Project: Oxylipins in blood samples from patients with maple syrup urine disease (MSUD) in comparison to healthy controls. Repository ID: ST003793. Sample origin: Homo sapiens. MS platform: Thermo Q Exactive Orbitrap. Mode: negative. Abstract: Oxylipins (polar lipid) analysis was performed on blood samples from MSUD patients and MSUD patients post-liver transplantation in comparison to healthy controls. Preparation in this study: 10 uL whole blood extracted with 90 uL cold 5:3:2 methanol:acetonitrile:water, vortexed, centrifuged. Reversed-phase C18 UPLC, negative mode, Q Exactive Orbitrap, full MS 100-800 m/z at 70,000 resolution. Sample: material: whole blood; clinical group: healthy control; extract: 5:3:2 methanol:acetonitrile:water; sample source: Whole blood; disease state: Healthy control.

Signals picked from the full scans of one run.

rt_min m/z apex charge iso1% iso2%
5.02 275.202 1.9e5 1 21 -
5.02 403.195 1.7e5 1 29 -
5.02 668.378 1.2e5 1 34 -
5.02 529.730 6.2e4 2 55 -
5.02 748.439 5.5e4 - - -
5.02 535.237 5.1e4 - - -
5.02 533.241 4.8e4 2 65 -
5.02 483.252 4.7e4 - - -
5.02 485.212 2.5e5 2 54 -
5.02 526.233 1.2e5 2 52 -
5.02 630.378 8.8e4 1 30 -
5.02 732.408 7.5e4 1 41 -
5.02 462.227 6.2e4 - - -
5.02 356.187 5.0e4 - - -
5.03 506.234 1.8e5 2 66 -
5.03 564.331 1.4e5 1 32 -
5.03 598.308 4.8e4 - - -
5.04 500.217 7.4e4 - - -
5.04 497.168 4.7e4 - - -
5.04 618.378 1.9e5 1 31 -
5.04 690.399 1.8e5 1 40 -
5.04 479.335 5.6e4 - - -
5.04 594.306 5.1e4 - - -
5.05 596.297 4.2e5 - - -
5.05 225.186 2.7e5 1 13 -
5.05 669.326 1.6e5 1 46 -
5.05 664.285 6.9e4 1 39 -
5.05 476.243 4.8e4 - - -
5.05 760.441 4.7e4 - - -
5.05 626.284 4.4e4 - - -
5.06 584.357 1.7e5 1 32 -
5.06 576.269 8.5e4 - - -
5.06 483.369 8.3e4 1 34 -
5.06 676.347 5.4e4 - - -
5.06 644.318 4.8e4 - - -
5.06 588.330 4.5e4 - - -
5.07 281.248 1.8e5 1 19 -
5.07 505.227 1.4e5 2 62 -
5.07 536.253 9.0e4 - - -
5.07 592.275 8.5e4 1 43 -
5.07 119.574 5.1e4 - - -
5.07 614.269 2.6e5 1 24 -
5.07 578.311 1.3e5 1 25 -
5.07 608.252 8.6e4 - - -
5.07 578.219 7.3e4 - - -
5.08 610.336 6.4e4 - - -
5.09 594.377 1.0e5 - - -
5.09 672.389 1.0e5 1 41 -
5.09 441.359 8.8e4 - - -
5.09 669.297 7.3e4 1 41 -
5.09 457.353 6.1e4 - - -
5.09 498.220 5.5e4 - - -
5.09 504.310 5.2e4 - - -
5.09 636.389 1.1e5 - - -
5.09 704.414 5.8e4 - - -
5.10 295.228 1.8e5 1 22 -
5.10 257.212 1.2e5 - - -
5.10 464.314 1.1e5 - - -
5.10 477.214 1.0e5 2 45 -
5.10 362.237 9.6e4 - - -
5.10 514.307 8.6e4 - - -
5.10 748.402 7.7e4 1 35 -
5.10 494.325 6.2e4 - - -
5.10 622.373 3.0e5 1 37 -
5.10 789.339 2.8e5 1 43 10
5.10 465.359 1.2e5 1 33 -
5.10 596.357 1.2e5 1 25 -
5.10 796.463 1.1e5 1 40 -
5.10 733.261 9.5e4 1 35 -
5.10 762.457 8.9e4 1 39 -
5.10 646.335 7.8e4 - - -
5.10 660.313 7.6e4 - - -
5.10 638.405 7.5e4 1 31 -
5.10 660.351 7.2e4 1 39 -
5.10 740.472 6.6e4 1 43 -
5.10 519.406 5.8e4 - - -
5.10 795.274 5.6e4 1 61 -
5.10 753.227 4.6e4 1 65 -
5.11 293.212 1.1e5 - - -
5.11 538.287 6.3e4 2 58 -
5.11 470.206 4.4e4 - - -
5.12 226.966 8.5e4 - - -
5.12 544.266 1.1e5 1 28 -
5.12 160.975 5.3e4 - - -
5.13 337.206 3.6e5 1 17 -
5.13 213.186 2.3e5 1 13 -
5.13 512.235 8.8e4 2 52 -
5.13 255.197 8.4e4 - - -
5.13 406.273 8.3e4 1 26 -
5.13 496.305 7.4e4 - - -
5.14 602.347 3.2e5 1 33 -
5.14 521.276 9.7e4 - - -
5.14 520.305 8.8e4 - - -
5.14 316.948 6.9e4 - - -
5.14 500.396 6.3e4 - - -
5.14 716.415 5.7e4 1 49 -
5.14 477.323 4.4e4 - - -
5.14 594.340 3.8e5 1 25 -
5.14 466.330 2.4e5 1 34 -
5.14 516.323 1.6e5 1 26 29
5.14 248.960 1.1e5 - - -
5.14 173.030 1.1e5 - - -
5.14 662.329 8.0e4 - - -
5.14 164.956 6.4e4 - - -
5.14 509.288 5.6e4 - - -
5.14 665.293 5.3e4 - - -
5.15 624.389 1.0e5 1 34 -
5.15 242.943 7.4e4 - - -
5.15 525.279 6.3e4 2 65 -
5.15 130.982 6.2e4 - - -
5.15 506.248 5.5e4 - - -
5.15 620.394 5.4e4 - - -
5.15 485.385 5.3e4 - - -
5.15 711.337 5.2e4 - - -
5.15 695.341 4.5e4 - - -
5.16 271.228 4.5e5 1 19 -
5.16 251.202 1.8e5 1 16 -
5.16 483.273 1.3e5 1 26 -
5.16 183.012 8.3e4 - - -
5.16 506.289 6.6e4 - - -
5.16 459.252 4.6e4 - - -
5.16 426.230 4.6e4 - - -
5.16 706.431 2.8e5 1 43 -
5.16 407.188 2.5e5 1 23 -
5.16 466.294 2.1e5 1 28 -
5.16 494.325 1.1e5 1 32 -
5.17 618.341 3.4e5 1 36 -
5.17 604.363 2.8e5 1 31 -
5.17 622.335 2.8e5 1 30 -
5.17 544.318 1.4e5 1 23 76
5.17 480.274 1.3e5 1 25 -
5.17 552.332 9.4e4 1 34 -
5.17 720.898 5.4e4 2 80 -
5.17 512.336 5.1e4 - - -
5.17 690.322 4.6e4 - - -
5.17 550.352 1.7e5 1 27 -
5.17 355.286 9.3e4 - - -
5.17 648.389 7.7e4 1 42 -
5.17 328.232 5.6e4 - - -
5.18 409.236 1.2e5 1 27 -
5.19 504.310 2.8e5 1 29 -
5.19 762.418 2.0e5 1 38 -
5.19 437.327 1.4e5 1 32 -
5.19 712.442 1.2e5 1 41 -
5.19 684.403 8.4e4 1 36 71
5.19 535.401 7.7e4 1 33 -
5.19 303.200 4.8e4 - - -
5.19 754.488 1.5e5 1 43 -
5.19 225.186 5.3e4 - - -
5.20 307.195 2.1e5 1 14 -
5.20 342.265 7.3e4 - - -
5.21 620.321 1.3e5 1 33 -
5.21 572.259 9.0e4 1 29 -
5.21 469.354 5.5e4 - - -
5.21 628.362 1.8e5 1 37 -
5.21 492.345 1.2e5 1 26 -
5.21 740.437 1.0e5 1 43 -
5.21 650.404 9.4e4 1 35 -
5.21 542.338 8.0e4 1 31 -
5.21 467.375 5.5e4 - - -
5.21 392.289 5.2e4 - - -
5.21 688.344 4.7e4 - - -
5.21 509.385 4.5e4 - - -
5.21 702.400 4.4e4 - - -
5.21 429.301 4.4e4 - - -
5.22 620.356 3.9e5 1 35 -
5.22 381.232 2.0e5 1 20 -
5.22 388.253 8.3e4 - - -
5.22 489.359 7.4e4 - - -
5.23 572.337 7.7e4 - - -
5.24 580.362 1.4e5 1 30 -
5.24 630.378 1.1e5 1 36 -
5.24 451.343 6.7e4 - - -
5.24 548.336 6.2e4 - - -
5.24 794.410 5.8e4 - - -
5.24 676.420 5.3e4 - - -
5.24 668.379 4.4e4 - - -
5.25 560.335 3.1e5 1 31 -
5.25 449.327 1.6e5 1 30 -
5.25 369.205 1.4e5 1 27 -
5.25 536.337 7.5e4 - - -
5.25 399.275 6.8e4 - - -
5.25 564.331 6.6e4 1 30 -
5.25 559.305 6.3e4 - - -
5.25 200.858 5.3e4 - - -
5.25 409.259 5.3e4 - - -
5.25 745.515 5.2e4 - - -
5.25 526.251 4.6e4 - - -
5.25 652.420 4.5e4 - - -
5.25 534.282 4.4e4 - - -
5.25 466.294 4.2e5 1 28 -
5.25 509.289 3.2e5 1 24 -
5.25 618.378 1.6e5 1 37 -
5.25 139.006 1.3e5 - - -
5.25 548.300 1.1e5 1 26 -
5.25 180.972 9.1e4 - - -
5.25 176.912 7.4e4 - - -
5.25 678.399 5.8e4 - - -
5.26 722.426 2.9e5 1 39 10
5.26 692.415 1.7e5 1 40 -
5.26 556.305 1.4e5 1 30 -
5.26 384.258 1.3e5 - - -
5.26 425.258 1.1e5 - - -
5.26 469.284 6.4e4 - - -
5.26 658.410 6.2e4 - - -
5.26 766.380 6.1e4 - - -
5.26 666.400 4.6e4 - - -
5.27 506.288 2.7e5 1 24 -
5.27 752.399 2.6e5 1 36 9
5.27 720.446 2.5e5 1 38 -
5.27 239.059 1.1e5 - - -
5.27 780.431 7.0e4 1 39 -
5.27 538.352 6.2e4 - - -
5.27 519.406 5.5e4 - - -
5.27 477.225 4.9e4 - - -
5.27 620.393 4.4e4 - - -
5.28 750.435 4.8e4 - - -
5.29 530.287 2.3e5 1 30 -
5.29 408.289 7.4e4 - - -
5.29 297.244 3.4e5 1 21 -
5.29 391.286 1.8e5 1 27 -
5.29 435.252 1.8e5 1 25 -
5.29 507.273 1.1e5 1 26 -
5.29 674.366 8.2e4 1 44 -
5.29 779.465 7.8e4 1 67 -
5.29 630.340 7.1e4 - - -
5.29 722.460 5.2e4 - - -
5.30 385.260 4.6e5 1 25 -
5.30 345.205 3.8e5 1 18 -
5.30 632.394 2.6e5 1 34 -
5.30 299.259 1.3e5 1 19 -
5.30 646.373 9.9e4 1 34 -
5.30 323.223 9.1e4 1 31 -
5.30 622.410 7.9e4 1 50 -
5.30 666.436 7.7e4 1 37 -
5.30 654.377 7.2e4 - - -
5.30 413.192 6.9e4 - - -
5.30 391.198 6.5e4 - - -
5.30 407.175 6.0e4 - - -
5.30 776.400 5.8e4 1 49 -
5.30 738.384 5.0e4 - - -
5.30 748.441 5.0e4 - - -
5.30 648.352 6.9e4 - - -
5.30 778.415 4.5e4 - - -
5.31 730.431 1.4e5 1 43 -
5.31 477.322 1.2e5 1 36 -
5.31 750.385 9.1e4 1 40 -
5.31 540.368 4.8e4 - - -
5.31 682.341 4.6e4 1 64 -
5.32 508.341 3.6e5 1 29 -
5.32 704.338 1.4e5 1 35 -
5.32 510.283 1.3e5 1 22 -
5.32 283.264 1.3e5 - - -
5.32 642.379 1.0e5 1 37 -
5.32 381.338 1.0e5 - - -
5.32 620.328 1.0e5 1 36 -
5.32 431.317 7.8e4 - - -
5.32 285.207 6.3e4 - - -
5.32 640.292 5.8e4 1 48 -
5.32 312.255 5.5e4 - - -
5.32 626.322 4.5e4 - - -
5.32 344.281 4.4e4 - - -
5.33 586.352 1.3e5 1 30 -
5.33 650.368 1.2e5 1 46 -
5.33 578.383 1.0e5 1 36 -
5.33 530.325 7.2e4 - - -
5.34 634.373 1.4e5 1 33 -
5.34 717.520 1.1e5 1 37 -
5.34 732.446 8.1e4 1 45 -
5.34 736.443 5.8e4 - - -
5.34 636.389 4.7e5 1 38 6
5.34 415.264 1.3e5 1 24 -
5.34 622.373 1.0e5 1 31 -
5.34 736.369 6.5e4 - - -
5.34 604.326 5.0e4 - - -
5.35 702.436 4.9e4 - - -
5.35 744.447 4.4e4 - - -
5.36 602.347 1.9e5 1 32 -
5.36 588.368 1.8e5 1 32 -
5.36 712.369 1.1e5 - - -
5.36 485.268 6.0e4 - - -
5.36 600.368 6.6e4 - - -
5.36 644.394 5.3e4 - - -
5.36 512.336 4.5e4 - - -
5.37 478.294 2.6e5 1 27 -
5.37 417.286 5.0e4 - - -
5.38 435.252 4.2e5 1 22 -
5.38 696.374 3.5e5 1 34 8
5.38 724.405 9.8e4 1 41 -
5.38 564.368 8.9e4 1 36 -
5.38 594.378 8.1e4 1 36 -
5.39 450.299 2.7e5 1 24 -
5.39 652.383 1.5e5 1 31 -
5.39 682.358 1.2e5 1 27 -
5.39 313.239 1.1e5 1 23 -
5.39 720.374 9.7e4 1 33 -
5.39 732.374 8.9e4 - - -
5.39 339.215 8.3e4 - - -
5.39 790.416 8.3e4 1 41 -
5.39 790.525 7.5e4 1 38 -
5.39 605.280 7.5e4 2 66 -
5.39 718.358 5.5e4 - - -
5.39 498.250 4.8e4 - - -
5.39 746.460 4.7e4 - - -
5.39 734.389 1.3e5 - - -
5.39 265.217 8.9e4 - - -
5.39 489.359 5.8e4 - - -
5.40 488.315 1.9e5 1 29 -
5.40 772.403 7.7e4 - - -
5.40 419.317 6.5e4 - - -
5.40 664.420 5.0e4 - - -
5.40 716.341 4.5e4 - - -
5.40 295.189 2.2e5 1 16 -
5.40 642.379 1.9e5 1 36 -
5.40 746.389 1.8e5 1 38 -
5.40 680.342 1.5e5 1 31 -
5.40 548.297 1.2e5 - - -
5.40 597.283 1.1e5 2 69 -
5.40 590.383 1.0e5 1 37 -
5.40 684.410 9.7e4 1 45 -
5.40 762.457 8.9e4 1 47 -
5.40 771.394 8.4e4 - - -
5.40 540.368 8.2e4 - - -
5.40 535.305 8.1e4 - - -
5.40 579.330 6.1e4 - - -
5.41 604.362 4.5e5 1 31 -
5.41 594.342 4.2e5 1 33 -
5.41 704.337 2.7e5 - - -
5.41 369.301 1.7e5 1 20 -
5.41 612.368 1.2e5 1 34 -
5.41 764.508 9.7e4 1 48 -
5.41 360.193 9.0e4 - - -
5.41 760.405 7.8e4 1 34 -
5.41 239.201 6.3e4 - - -
5.41 676.383 5.5e4 - - -
5.41 411.348 4.5e4 - - -
5.41 580.328 4.5e4 - - -
5.42 750.565 2.7e5 1 50 14
5.42 351.221 1.0e5 - - -
5.42 273.207 8.2e4 - - -
5.42 735.391 5.3e4 - - -
5.43 299.026 5.5e4 - - -
5.43 705.341 8.6e4 - - -
5.43 772.324 4.9e4 - - -
5.44 620.329 2.6e5 1 31 -
5.44 283.264 2.5e5 1 28 -
5.44 353.216 1.8e5 - - -
5.44 142.092 1.3e5 - - -
5.44 640.292 1.3e5 1 38 -
5.44 718.394 1.3e5 1 37 -
5.44 682.340 1.3e5 1 45 -
5.44 612.389 1.1e5 - - -
5.44 439.343 1.0e5 1 28 -
5.44 656.395 9.8e4 1 36 -
5.44 585.351 9.7e4 - - -
5.44 441.279 8.2e4 - - -
5.44 769.377 7.9e4 1 35 -
5.44 431.227 6.4e4 - - -
5.44 733.515 5.9e4 - - -
5.44 285.244 5.2e4 - - -
5.44 652.323 5.2e4 1 38 -
5.44 453.359 5.1e4 - - -
5.44 142.342 4.4e4 - - -
5.45 736.424 1.2e5 1 46 -
5.45 698.321 6.3e4 1 43 -
5.46 664.347 3.9e5 1 40 -
5.46 511.400 8.2e4 - - -
5.46 722.459 7.5e4 - - -
5.46 753.383 3.1e5 1 40 11
5.46 722.389 1.2e5 1 41 -
5.46 433.332 9.5e4 1 32 -
5.46 726.457 8.7e4 1 45 -
5.46 506.326 7.0e4 - - -
5.46 473.201 6.1e4 - - -
5.46 702.364 4.9e4 - - -
5.47 450.299 3.4e5 1 25 -
5.47 299.259 3.3e5 1 19 -
5.47 704.379 3.1e5 1 40 -
5.47 395.220 1.4e5 - - -
5.47 342.247 1.3e5 1 25 -
5.47 668.394 1.1e5 1 32 -
5.47 716.379 1.1e5 1 36 -
5.47 725.346 9.5e4 1 39 -
5.47 686.404 6.3e4 - - -
5.47 435.275 6.2e4 - - -
5.47 664.419 5.5e4 - - -
5.47 529.375 5.0e4 - - -
5.48 546.282 1.2e5 1 35 -
5.48 517.390 8.3e4 1 29 -
5.48 556.341 4.6e4 - - -
5.50 660.314 8.7e4 1 34 -
5.50 710.462 8.0e4 - - -
5.50 485.385 6.1e4 - - -
5.50 692.451 4.2e5 1 37 9
5.50 361.260 4.1e5 1 20 -
5.50 634.373 2.5e5 1 30 -
5.50 618.378 1.7e5 1 37 -
5.50 710.389 1.5e5 1 39 -
5.50 299.223 9.5e4 - - -
5.50 614.383 9.4e4 1 39 -
